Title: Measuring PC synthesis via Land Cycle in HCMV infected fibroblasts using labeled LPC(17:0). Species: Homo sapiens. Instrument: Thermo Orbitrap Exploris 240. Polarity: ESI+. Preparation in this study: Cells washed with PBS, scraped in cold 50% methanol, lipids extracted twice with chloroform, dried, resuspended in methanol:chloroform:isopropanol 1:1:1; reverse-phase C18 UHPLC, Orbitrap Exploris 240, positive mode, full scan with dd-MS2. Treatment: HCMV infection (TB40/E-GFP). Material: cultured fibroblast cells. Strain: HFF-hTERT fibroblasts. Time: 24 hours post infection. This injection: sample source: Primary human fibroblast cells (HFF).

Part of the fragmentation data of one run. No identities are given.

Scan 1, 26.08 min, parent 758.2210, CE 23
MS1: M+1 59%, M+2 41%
149.0448 | 13 / 167.0557 | 11 / 221.0845 | 22 / 225.0422 | 12 / 239.0951 | 20 / 281.0511 | 42 / 299.0616 | 100 / 341.0177 | 11 / 355.0695 | 45 / 359.0284 | 30 / 415.0359 | 47 / 429.0883 | 63 / 503.1073 | 56 / 758.2173 | 11

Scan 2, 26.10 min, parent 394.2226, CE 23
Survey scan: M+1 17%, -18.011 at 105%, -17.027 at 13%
53.5181 | 54 / 57.3176 | 53 / 73.3244 | 50 / 74.7238 | 50 / 78.6294 | 54 / 98.6523 | 55 / 154.5848 | 62 / 228.9650 | 100 / 259.3689 | 58 / 278.8021 | 52

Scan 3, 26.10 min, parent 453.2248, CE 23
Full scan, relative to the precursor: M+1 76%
73.0148 | 23 / 178.9749 | 28 / 228.9670 | 36 / 301.8742 | 24 / 303.3723 | 26 / 316.2370 | 26 / 328.9231 | 26 / 345.9542 | 27 / 427.7342 | 26 / 453.2248 | 100

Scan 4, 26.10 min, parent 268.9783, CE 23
147.8885 | 47 / 164.0152 | 48 / 202.0890 | 100 / 228.9685 | 94

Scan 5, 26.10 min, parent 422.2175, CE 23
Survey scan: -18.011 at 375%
62.8919 | 74 / 78.9495 | 100 / 97.0248 | 72 / 103.0632 | 76 / 149.0955 | 100 / 273.1494 | 82

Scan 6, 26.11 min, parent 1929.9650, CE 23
161.9612 | 23 / 181.5012 | 23 / 185.3536 | 25 / 186.9533 | 23 / 228.9609 | 100 / 1251.0668 | 34

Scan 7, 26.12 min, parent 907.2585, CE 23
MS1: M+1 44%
107.9669 | 67 / 118.8660 | 59 / 202.0888 | 100 / 229.1901 | 59 / 252.2349 | 58 / 275.2397 | 59 / 558.3610 | 60 / 661.4598 | 67 / 669.6444 | 65

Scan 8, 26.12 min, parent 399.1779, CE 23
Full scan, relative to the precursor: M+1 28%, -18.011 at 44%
63.0584 | 2 / 109.1415 | 2 / 188.8608 | 2 / 228.9636 | 3 / 332.9817 | 2 / 399.1772 | 100

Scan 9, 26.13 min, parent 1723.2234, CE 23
154.9315 | 15 / 177.5997 | 18 / 228.9538 | 30 / 228.9695 | 100 / 232.7224 | 18 / 236.4282 | 16 / 243.0611 | 15 / 251.3075 | 15 / 269.1585 | 17 / 357.6082 | 16 / 540.8314 | 16 / 782.1475 | 19 / 1419.7786 | 20 / 1547.2097 | 17

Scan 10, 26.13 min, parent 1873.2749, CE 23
158.3355 | 64 / 228.9635 | 100 / 268.0523 | 65 / 297.9269 | 57 / 384.1069 | 65 / 583.4671 | 60 / 601.3430 | 83 / 795.4910 | 77 / 1304.4214 | 74

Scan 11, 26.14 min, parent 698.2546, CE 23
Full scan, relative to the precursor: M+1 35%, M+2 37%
88.9783 | 100 / 96.0302 | 63 / 228.9628 | 89 / 348.2227 | 69 / 460.4096 | 73 / 502.2539 | 62

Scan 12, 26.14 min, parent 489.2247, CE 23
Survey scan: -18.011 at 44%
122.1154 | 5 / 179.0361 | 5 / 238.2406 | 5 / 269.9431 | 6 / 324.3488 | 5 / 429.4913 | 6 / 447.6747 | 5 / 471.3534 | 5 / 489.2250 | 100

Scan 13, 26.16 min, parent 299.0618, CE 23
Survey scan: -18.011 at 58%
225.1276 | 14 / 228.9655 | 100 / 268.8477 | 11

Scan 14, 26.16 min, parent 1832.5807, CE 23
177.4581 | 80 / 206.0731 | 86 / 255.6897 | 81 / 319.0012 | 83 / 557.2032 | 73 / 711.3875 | 86 / 963.0172 | 87 / 1114.0780 | 94 / 1170.9220 | 86 / 1639.2843 | 100

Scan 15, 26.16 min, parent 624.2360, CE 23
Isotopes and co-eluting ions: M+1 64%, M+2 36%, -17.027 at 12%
78.0505 | 63 / 113.1508 | 58 / 114.9478 | 57 / 172.8734 | 57 / 219.1623 | 58 / 228.9598 | 100 / 228.9720 | 57 / 365.8740 | 67 / 426.2403 | 52 / 482.8639 | 58 / 601.0767 | 59

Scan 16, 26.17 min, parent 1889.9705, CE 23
174.5681 | 81 / 204.8512 | 68 / 228.9663 | 100 / 292.4614 | 68 / 306.2935 | 80 / 791.1687 | 73 / 1603.7080 | 89 / 1769.1813 | 69

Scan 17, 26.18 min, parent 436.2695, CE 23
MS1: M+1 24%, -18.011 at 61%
53.0381 | 88 / 299.3095 | 100 / 308.8744 | 94 / 387.3305 | 86

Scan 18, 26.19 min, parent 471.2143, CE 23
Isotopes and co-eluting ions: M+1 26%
63.0808 | 15 / 74.9294 | 15 / 87.8624 | 13 / 103.0544 | 14 / 202.0777 | 51 / 203.0820 | 19 / 228.9647 | 30 / 471.2156 | 100

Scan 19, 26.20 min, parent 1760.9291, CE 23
195.8364 | 20 / 202.0781 | 100 / 202.7308 | 18 / 203.0818 | 27 / 217.0953 | 17 / 225.6126 | 17 / 228.9638 | 18 / 332.3015 | 21 / 411.4323 | 24 / 465.5501 | 22 / 536.0950 | 23 / 542.3246 | 20 / 660.2817 | 22 / 664.0359 | 20

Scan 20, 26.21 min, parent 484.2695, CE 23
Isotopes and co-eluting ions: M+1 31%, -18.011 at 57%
202.0776 | 100 / 228.9654 | 35 / 407.9783 | 16 / 408.6711 | 19 / 484.2758 | 58

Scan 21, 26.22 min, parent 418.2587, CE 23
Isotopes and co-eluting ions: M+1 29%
55.7047 | 15 / 66.2494 | 16 / 72.2670 | 17 / 88.9782 | 25 / 101.7512 | 19 / 111.6185 | 19 / 127.2039 | 18 / 202.0779 | 100 / 228.9651 | 35

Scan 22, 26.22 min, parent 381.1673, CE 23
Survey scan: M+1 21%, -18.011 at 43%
53.0140 | 6 / 62.0651 | 6 / 202.0677 | 8 / 202.0772 | 43 / 228.9631 | 8 / 234.2579 | 6 / 257.2251 | 7 / 281.7024 | 8 / 331.8150 | 7 / 342.4144 | 6 / 351.2983 | 7 / 381.1670 | 100

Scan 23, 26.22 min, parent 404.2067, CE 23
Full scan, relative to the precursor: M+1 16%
88.9782 | 15 / 101.0833 | 14 / 113.8767 | 15 / 202.0778 | 96 / 228.9554 | 27 / 228.9709 | 100 / 311.8886 | 16 / 311.9667 | 15

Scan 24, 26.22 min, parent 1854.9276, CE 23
314.8777 | 78 / 424.7377 | 96 / 822.5056 | 83 / 1092.5397 | 75 / 1139.7794 | 85 / 1370.8362 | 100 / 1847.1934 | 99

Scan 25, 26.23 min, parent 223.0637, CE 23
62.0037 | 17 / 119.0451 | 20 / 202.0659 | 32 / 223.0640 | 100

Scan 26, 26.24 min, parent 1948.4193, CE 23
228.9604 | 100 / 275.7586 | 47 / 313.3037 | 45 / 475.5095 | 49

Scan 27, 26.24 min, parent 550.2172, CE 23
173.9421 | 88 / 174.1998 | 85 / 184.1900 | 91 / 204.7739 | 79 / 228.9716 | 100 / 274.0871 | 93 / 398.2378 | 80 / 421.2642 | 89

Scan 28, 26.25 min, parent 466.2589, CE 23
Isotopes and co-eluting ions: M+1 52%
52.8963 | 38 / 130.1112 | 38 / 228.9655 | 100 / 288.7475 | 38

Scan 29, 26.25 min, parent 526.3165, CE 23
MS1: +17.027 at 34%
74.8938 | 40 / 181.1156 | 41 / 202.0656 | 82 / 228.9650 | 100

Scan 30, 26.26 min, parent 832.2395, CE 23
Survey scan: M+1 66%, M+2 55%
108.0210 | 11 / 132.8419 | 11 / 221.0849 | 20 / 228.9654 | 19 / 239.0949 | 26 / 281.0508 | 20 / 299.0616 | 44 / 343.7406 | 10 / 355.0701 | 100 / 415.0341 | 20 / 429.0902 | 27 / 503.1076 | 12 / 612.1307 | 11 / 624.5969 | 12

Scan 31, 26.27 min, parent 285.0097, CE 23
55.9599 | 38 / 77.9957 | 42 / 217.2621 | 39 / 228.9667 | 100

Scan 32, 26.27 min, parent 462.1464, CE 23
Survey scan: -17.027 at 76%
66.9237 | 43 / 70.9950 | 39 / 88.9784 | 44 / 166.1685 | 43 / 178.8060 | 45 / 202.0657 | 100 / 216.7633 | 47 / 228.9712 | 59 / 236.1114 | 35 / 281.8732 | 42

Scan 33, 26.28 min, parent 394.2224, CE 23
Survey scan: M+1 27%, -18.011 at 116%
203.7880 | 55 / 225.0763 | 42 / 228.7743 | 45 / 228.9572 | 50 / 228.9705 | 100 / 368.0370 | 50

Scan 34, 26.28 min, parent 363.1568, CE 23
107.0490 | 14 / 108.0289 | 15 / 193.9936 | 14 / 228.9713 | 33 / 233.0550 | 27 / 363.1573 | 100

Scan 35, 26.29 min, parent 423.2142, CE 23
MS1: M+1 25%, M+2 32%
52.9378 | 5 / 54.0430 | 4 / 86.8858 | 4 / 398.7380 | 4 / 415.8169 | 4 / 423.2138 | 100

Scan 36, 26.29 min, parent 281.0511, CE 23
66.0456 | 23 / 240.8986 | 23 / 267.9185 | 25 / 272.9977 | 26 / 281.0511 | 100

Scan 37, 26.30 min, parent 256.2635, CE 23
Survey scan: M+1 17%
228.9690 | 1 / 256.2633 | 100

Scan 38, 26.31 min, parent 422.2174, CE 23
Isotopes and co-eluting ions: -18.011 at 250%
68.8862 | 43 / 88.9781 | 81 / 94.9307 | 42 / 124.0932 | 44 / 193.8733 | 41 / 228.9642 | 100

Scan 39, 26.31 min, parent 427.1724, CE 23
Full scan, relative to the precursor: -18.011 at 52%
79.4791 | 11 / 90.5132 | 11 / 128.3332 | 12 / 195.4152 | 12 / 233.2736 | 14 / 427.1726 | 100

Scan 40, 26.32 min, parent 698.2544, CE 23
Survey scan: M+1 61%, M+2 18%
93.0625 | 48 / 131.9783 | 47 / 202.0657 | 100 / 228.9626 | 96 / 295.1040 | 56 / 346.9594 | 47 / 402.9857 | 61 / 665.0457 | 67

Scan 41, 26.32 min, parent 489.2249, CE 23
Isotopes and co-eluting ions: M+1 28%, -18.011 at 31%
70.8435 | 4 / 71.8674 | 4 / 77.2162 | 4 / 82.7844 | 3 / 84.1491 | 3 / 86.4767 | 4 / 94.7239 | 3 / 96.6210 | 3 / 112.8196 | 3 / 161.3255 | 4 / 228.9627 | 5 / 252.3218 | 4 / 489.2256 | 100

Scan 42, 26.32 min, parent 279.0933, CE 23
116.0127 | 5 / 140.9742 | 4 / 214.9432 | 5 / 228.9663 | 11 / 279.0934 | 100

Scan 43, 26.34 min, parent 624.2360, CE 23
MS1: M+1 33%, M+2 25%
79.0632 | 85 / 200.0609 | 82 / 318.3089 | 100 / 376.7038 | 81 / 417.0134 | 89

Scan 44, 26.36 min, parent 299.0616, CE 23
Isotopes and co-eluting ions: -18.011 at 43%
88.0713 | 23 / 88.9085 | 23 / 127.9262 | 23 / 199.9335 | 21 / 225.1270 | 100 / 228.9657 | 38 / 299.0613 | 29

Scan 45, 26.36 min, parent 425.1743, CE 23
98.9414 | 11 / 154.9809 | 11 / 180.7859 | 12 / 196.0678 | 13 / 202.0889 | 24 / 228.9582 | 18 / 228.9716 | 25 / 322.7303 | 11 / 365.1938 | 14 / 425.1747 | 100

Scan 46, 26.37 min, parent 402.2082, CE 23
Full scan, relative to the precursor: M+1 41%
122.8957 | 100 / 143.1526 | 84 / 259.0786 | 81

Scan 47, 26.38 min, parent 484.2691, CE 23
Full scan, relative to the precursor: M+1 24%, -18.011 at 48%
200.0404 | 10 / 216.2182 | 10 / 228.9600 | 12 / 466.5668 | 10 / 467.3571 | 13 / 484.2749 | 100

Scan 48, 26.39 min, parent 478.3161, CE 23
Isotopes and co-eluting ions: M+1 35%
79.9676 | 63 / 108.0714 | 58 / 117.8572 | 55 / 228.9687 | 100 / 363.4093 | 63

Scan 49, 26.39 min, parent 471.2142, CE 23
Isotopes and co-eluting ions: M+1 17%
56.9337 | 5 / 96.8614 | 6 / 228.9636 | 6 / 233.8777 | 6 / 358.8450 | 7 / 471.2144 | 100

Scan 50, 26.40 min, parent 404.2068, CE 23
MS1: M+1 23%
50.6105 | 47 / 72.8044 | 55 / 75.9655 | 53 / 76.3517 | 47 / 79.3563 | 52 / 80.3723 | 61 / 80.6093 | 54 / 87.3689 | 58 / 130.3663 | 59 / 195.5387 | 51 / 220.5542 | 54 / 228.9624 | 100 / 402.5171 | 59

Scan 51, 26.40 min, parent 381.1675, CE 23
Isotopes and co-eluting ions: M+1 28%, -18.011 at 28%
71.0190 | 2 / 72.9632 | 2 / 177.1982 | 2 / 202.0656 | 5 / 228.9671 | 7 / 381.1672 | 100

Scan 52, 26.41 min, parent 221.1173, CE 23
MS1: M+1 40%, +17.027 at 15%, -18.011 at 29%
84.0108 | 2 / 86.0020 | 2 / 90.9766 | 7 / 120.8574 | 2 / 161.0957 | 2 / 161.8004 | 2 / 197.8440 | 2 / 221.1171 | 100

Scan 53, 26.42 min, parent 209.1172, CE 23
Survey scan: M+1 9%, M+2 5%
135.0804 | 77 / 209.1172 | 100

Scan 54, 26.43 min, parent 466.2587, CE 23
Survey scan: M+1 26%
228.9622 | 100 / 260.2804 | 60 / 347.1093 | 93 / 347.7759 | 66 / 446.0060 | 80

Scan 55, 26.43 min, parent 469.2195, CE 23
59.9371 | 9 / 67.9873 | 8 / 89.9012 | 9 / 111.0380 | 9 / 228.9674 | 27 / 325.9212 | 8 / 327.8763 | 10 / 469.2201 | 100

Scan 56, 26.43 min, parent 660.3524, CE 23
71.9555 | 47 / 89.0597 | 77 / 133.0862 | 69 / 142.0683 | 53 / 202.0890 | 100 / 421.7242 | 59 / 534.0782 | 56 / 601.7498 | 47

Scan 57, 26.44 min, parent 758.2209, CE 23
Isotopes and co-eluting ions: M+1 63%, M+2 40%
149.0452 | 13 / 192.0345 | 4 / 221.0849 | 17 / 225.0438 | 10 / 239.0954 | 15 / 281.0510 | 36 / 295.1031 | 9 / 299.0616 | 100 / 341.0177 | 12 / 355.0702 | 38 / 359.0284 | 25 / 415.0352 | 36 / 429.0889 | 44 / 503.1064 | 51

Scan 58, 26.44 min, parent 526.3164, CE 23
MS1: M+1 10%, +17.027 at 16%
119.1163 | 66 / 179.2289 | 66 / 228.9590 | 68 / 228.9709 | 100 / 287.7635 | 62 / 289.7370 | 55 / 508.2624 | 69

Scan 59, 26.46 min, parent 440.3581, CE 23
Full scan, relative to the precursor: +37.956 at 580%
62.9086 | 18 / 127.8904 | 15 / 144.1888 | 15 / 152.0700 | 16 / 167.0998 | 17 / 169.9482 | 16 / 202.0780 | 100 / 212.9600 | 18 / 415.2125 | 17 / 423.3314 | 22

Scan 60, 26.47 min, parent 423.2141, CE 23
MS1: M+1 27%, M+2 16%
104.1138 | 2 / 123.8646 | 2 / 202.0779 | 11 / 203.0814 | 2 / 228.9647 | 6 / 409.2626 | 2 / 423.2143 | 100
